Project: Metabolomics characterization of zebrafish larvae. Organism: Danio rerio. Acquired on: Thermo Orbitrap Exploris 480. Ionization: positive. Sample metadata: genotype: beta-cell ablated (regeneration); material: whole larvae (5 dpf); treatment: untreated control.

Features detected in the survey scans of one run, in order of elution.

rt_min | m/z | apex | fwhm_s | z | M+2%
1.78 | 668.099 | 1.5e5 | 4 | 1 | 16
1.78 | 663.454 | 1.2e5 | 45 | 1 | -
1.78 | 141.042 | 1.1e5 | 6 | - | -
1.78 | 315.124 | 9.2e4 | 4 | - | -
1.78 | 516.363 | 7.9e4 | 8 | - | -
1.83 | 504.322 | 1.8e5 | 9 | 1 | -
1.83 | 483.091 | 1.3e5 | 4 | 1 | -
1.83 | 427.357 | 9.3e4 | 5 | - | -
1.83 | 532.354 | 9.3e4 | 9 | - | -
1.83 | 428.364 | 8.8e4 | 4 | - | -
1.83 | 487.297 | 7.7e4 | 4 | 1 | -
1.84 | 285.081 | 2.3e5 | 8 | 1 | -
1.84 | 135.055 | 9.8e4 | 6 | - | -
1.85 | 250.032 | 2.2e5 | 6 | - | -
1.85 | 416.268 | 1.7e5 | 6 | 1 | -
1.85 | 182.081 | 1.5e5 | 6 | 1 | -
1.85 | 336.311 | 1.0e5 | 6 | 1 | -
1.85 | 319.284 | 9.0e4 | 6 | 1 | -
1.86 | 153.048 | 2.3e5 | 6 | - | -
1.86 | 233.005 | 1.7e5 | 6 | - | -
1.86 | 444.299 | 8.7e4 | 6 | - | -
1.87 | 287.096 | 4.3e5 | 6 | 1 | 5
1.87 | 318.054 | 3.0e5 | 6 | 1 | -
1.87 | 460.294 | 2.0e5 | 6 | 1 | -
1.87 | 341.178 | 1.7e5 | 6 | 1 | -
1.87 | 488.325 | 1.1e5 | 6 | - | -
1.87 | 307.039 | 1.0e5 | 6 | - | -
1.89 | 294.043 | 3.2e5 | 5 | 1 | -
1.89 | 344.189 | 1.9e5 | 6 | 1 | -
1.89 | 327.163 | 1.6e5 | 5 | 1 | -
1.89 | 309.054 | 1.5e5 | 5 | - | -
1.89 | 424.364 | 8.8e4 | 6 | - | -
1.90 | 860.571 | 1.2e5 | 6 | 1 | 24
1.90 | 468.390 | 8.8e4 | 6 | 1 | -
1.91 | 430.380 | 5.6e5 | 10 | 1 | -
1.91 | 453.278 | 5.3e5 | 4 | 1 | -
1.91 | 429.373 | 5.1e5 | 11 | - | -
1.91 | 511.345 | 3.1e5 | 6 | 1 | -
1.91 | 528.372 | 2.5e5 | 6 | 1 | -
1.91 | 420.314 | 1.5e5 | 4 | 1 | -
1.91 | 458.234 | 1.1e5 | 4 | 1 | -
1.91 | 431.294 | 9.5e4 | 3 | - | -
1.91 | 438.266 | 8.3e4 | 5 | 1 | -
1.92 | 360.221 | 3.7e5 | 7 | 1 | -
1.92 | 427.263 | 3.3e5 | 4 | 1 | -
1.92 | 364.252 | 2.7e5 | 5 | - | -
1.92 | 388.252 | 1.7e5 | 8 | - | -
1.92 | 380.189 | 1.4e5 | 8 | - | -
1.92 | 526.320 | 1.2e5 | 7 | 1 | -
1.92 | 432.218 | 8.2e4 | 6 | - | -
1.92 | 378.267 | 7.9e4 | 5 | - | -
1.93 | 358.205 | 2.4e5 | 10 | 1 | -
1.93 | 384.220 | 2.1e5 | 6 | 1 | -
1.93 | 382.205 | 1.8e5 | 7 | 1 | -
1.95 | 346.205 | 4.7e5 | 7 | 1 | -
1.95 | 350.236 | 1.9e5 | 6 | - | -
1.95 | 373.215 | 8.7e4 | 6 | 1 | -
1.95 | 378.172 | 8.3e4 | 7 | - | -
1.96 | 336.221 | 5.0e5 | 6 | 1 | -
1.96 | 394.168 | 1.2e5 | 7 | - | -
1.98 | 224.092 | 3.2e5 | 6 | 1 | -
1.99 | 330.173 | 8.0e5 | 4 | 1 | -
1.99 | 332.189 | 7.9e5 | 6 | 1 | -
1.99 | 306.173 | 7.5e5 | 4 | 1 | 6
1.99 | 322.205 | 6.6e5 | 5 | 1 | -
1.99 | 456.242 | 5.5e5 | 4 | 1 | -
1.99 | 454.226 | 3.8e5 | 4 | 1 | -
1.99 | 408.220 | 3.7e5 | 6 | 1 | -
1.99 | 426.231 | 3.5e5 | 6 | 1 | -
1.99 | 270.106 | 3.4e5 | 6 | - | -
1.99 | 434.236 | 3.1e5 | 6 | 1 | -
1.99 | 492.311 | 3.0e5 | 4 | 1 | -
1.99 | 342.191 | 3.0e5 | 6 | 1 | -
1.99 | 165.091 | 3.0e5 | 8 | - | -
1.99 | 378.231 | 2.9e5 | 10 | - | -
1.99 | 412.252 | 2.8e5 | 8 | 1 | -
1.99 | 271.119 | 2.5e5 | 4 | 1 | -
1.99 | 392.247 | 2.5e5 | 6 | 1 | -
1.99 | 304.158 | 2.4e5 | 4 | - | -
1.99 | 788.574 | 2.3e5 | 7 | 1 | 15
1.99 | 318.173 | 2.2e5 | 5 | 1 | -
1.99 | 406.262 | 2.2e5 | 6 | 1 | -
1.99 | 328.157 | 2.1e5 | 5 | 1 | -
1.99 | 867.517 | 2.1e5 | 6 | 1 | 18
1.99 | 390.268 | 1.8e5 | 9 | 1 | -
1.99 | 524.305 | 1.8e5 | 6 | 1 | -
1.99 | 849.507 | 1.6e5 | 6 | 1 | 20
1.99 | 330.137 | 1.6e5 | 5 | - | -
1.99 | 814.587 | 1.6e5 | 6 | 1 | -
1.99 | 344.153 | 1.6e5 | 4 | - | -
1.99 | 87.625 | 1.5e5 | 36 | - | -
1.99 | 460.237 | 1.5e5 | 4 | - | -
1.99 | 342.137 | 1.4e5 | 4 | - | -
1.99 | 363.159 | 1.2e5 | 6 | - | -
1.99 | 452.247 | 1.2e5 | 6 | 1 | -
1.99 | 380.116 | 1.2e5 | 4 | - | -
1.99 | 368.153 | 1.2e5 | 5 | - | -
1.99 | 430.263 | 1.1e5 | 6 | - | -
1.99 | 428.247 | 1.1e5 | 7 | - | -
1.99 | 436.309 | 1.1e5 | 5 | - | -
1.99 | 408.277 | 1.1e5 | 6 | - | -
1.99 | 348.111 | 1.1e5 | 4 | - | -
1.99 | 358.185 | 1.0e5 | 8 | 1 | -
1.99 | 418.299 | 1.0e5 | 6 | - | -
1.99 | 434.293 | 9.6e4 | 8 | - | -
1.99 | 165.127 | 9.5e4 | 4 | - | -
1.99 | 404.247 | 9.1e4 | 9 | - | -
1.99 | 454.262 | 9.1e4 | 4 | - | -
1.99 | 420.278 | 9.0e4 | 8 | - | -
1.99 | 316.157 | 8.6e4 | 4 | - | -
1.99 | 295.190 | 8.4e4 | 4 | - | -
1.99 | 473.268 | 8.3e4 | 4 | - | -
1.99 | 788.667 | 7.9e4 | 18 | - | -
2.00 | 364.216 | 2.0e5 | 10 | 1 | -
2.00 | 292.158 | 1.9e5 | 8 | 1 | -
2.00 | 401.342 | 1.7e5 | 8 | - | -
2.00 | 454.389 | 1.5e5 | 6 | 1 | -
2.00 | 381.170 | 1.5e5 | 7 | 1 | -
2.00 | 400.215 | 1.2e5 | 7 | - | -
2.00 | 349.143 | 7.9e4 | 6 | - | -
2.00 | 402.195 | 7.8e4 | 4 | - | -
2.03 | 282.137 | 3.8e5 | 7 | 1 | -
2.03 | 294.173 | 2.7e5 | 6 | - | -
2.03 | 376.216 | 1.8e5 | 10 | 1 | -
2.04 | 376.252 | 1.6e5 | 6 | 1 | -
2.04 | 302.142 | 1.5e5 | 8 | - | -
2.04 | 462.174 | 1.3e5 | 8 | 1 | -
2.04 | 316.121 | 1.2e5 | 6 | - | -
2.04 | 394.262 | 1.0e5 | 8 | - | -
2.04 | 256.090 | 9.9e4 | 7 | - | -
2.05 | 278.142 | 2.6e5 | 7 | - | -
2.05 | 318.137 | 1.7e5 | 6 | - | -
2.05 | 330.246 | 1.3e5 | 6 | 1 | -
2.05 | 428.210 | 1.3e5 | 6 | 1 | -
2.05 | 233.190 | 8.8e4 | 6 | - | -
2.06 | 124.087 | 7.5e5 | 3 | - | -
2.06 | 98.071 | 5.3e5 | 3 | - | -
2.06 | 362.236 | 3.0e5 | 14 | - | -
2.06 | 449.149 | 3.0e5 | 6 | 1 | -
2.06 | 274.011 | 2.3e5 | 7 | - | -
2.06 | 380.247 | 1.8e5 | 8 | 1 | -
2.06 | 232.027 | 8.8e4 | 6 | - | -
2.06 | 314.106 | 8.8e4 | 5 | - | -
2.07 | 172.072 | 6.8e5 | 6 | 1 | -
2.07 | 503.050 | 7.7e4 | 5 | - | -
2.08 | 436.379 | 6.1e5 | 6 | 1 | -
2.08 | 249.000 | 4.4e5 | 6 | 1 | 9
2.08 | 466.176 | 3.8e5 | 6 | 1 | -
2.08 | 383.331 | 2.4e5 | 6 | 1 | -
2.08 | 280.158 | 2.4e5 | 7 | 1 | 12
2.08 | 354.173 | 2.0e5 | 7 | 1 | -
2.08 | 304.121 | 1.3e5 | 6 | - | -
2.08 | 169.043 | 1.2e5 | 6 | - | -
2.08 | 374.127 | 1.1e5 | 6 | - | -
2.08 | 266.027 | 9.2e4 | 5 | - | -
2.10 | 276.126 | 3.3e5 | 6 | - | -
2.10 | 348.184 | 2.8e5 | 13 | 1 | -
2.10 | 402.158 | 2.4e5 | 5 | 1 | -
2.10 | 376.143 | 2.2e5 | 5 | 1 | -
2.10 | 388.143 | 2.1e5 | 6 | 1 | -
2.10 | 444.242 | 1.8e5 | 9 | 1 | -
2.10 | 372.184 | 1.3e5 | 11 | 1 | -
2.10 | 470.257 | 1.2e5 | 9 | 1 | -
2.10 | 415.321 | 7.7e4 | 8 | 1 | -
2.11 | 346.168 | 2.5e5 | 6 | 1 | -
2.11 | 548.326 | 2.5e5 | 12 | 1 | -
2.11 | 374.200 | 1.8e5 | 10 | 1 | -
2.12 | 451.165 | 3.3e5 | 6 | 1 | -
2.12 | 348.220 | 3.1e5 | 6 | 1 | -
2.12 | 264.126 | 1.8e5 | 7 | - | -
2.12 | 366.231 | 1.8e5 | 7 | 1 | -
2.12 | 476.231 | 1.7e5 | 6 | 1 | -
2.12 | 334.169 | 1.5e5 | 5 | - | -
2.12 | 362.200 | 1.5e5 | 10 | - | -
2.12 | 253.086 | 1.4e5 | 6 | - | -
2.12 | 266.142 | 1.0e5 | 5 | - | -
2.12 | 466.120 | 1.0e5 | 5 | - | -
2.12 | 430.262 | 8.9e4 | 6 | - | -
2.13 | 85.076 | 7.0e5 | 3 | - | -
2.15 | 322.168 | 2.7e5 | 9 | - | -
2.17 | 352.215 | 2.3e5 | 10 | 1 | -
2.17 | 392.186 | 1.9e5 | 8 | - | -
2.17 | 252.126 | 1.2e5 | 6 | - | -
2.17 | 253.122 | 8.0e4 | 6 | - | -
2.18 | 386.163 | 4.7e5 | 5 | 1 | -
2.19 | 359.164 | 7.8e5 | 6 | 1 | -
2.19 | 430.380 | 4.9e5 | 6 | 1 | 6
2.19 | 350.200 | 4.5e5 | 12 | 1 | -
2.19 | 320.153 | 4.2e5 | 7 | 1 | -
2.19 | 429.373 | 3.1e5 | 6 | - | -
2.19 | 260.168 | 3.0e5 | 7 | 1 | -
2.19 | 341.154 | 2.6e5 | 7 | - | -
2.19 | 250.111 | 2.4e5 | 8 | - | -
2.19 | 312.217 | 2.1e5 | 8 | 1 | -
2.19 | 625.451 | 1.5e5 | 6 | - | -
2.19 | 426.195 | 1.3e5 | 8 | 1 | -
2.19 | 327.253 | 1.1e5 | 7 | - | -
2.19 | 346.132 | 1.1e5 | 7 | - | -
2.19 | 360.275 | 1.1e5 | 6 | - | -
2.19 | 271.227 | 1.0e5 | 10 | - | -
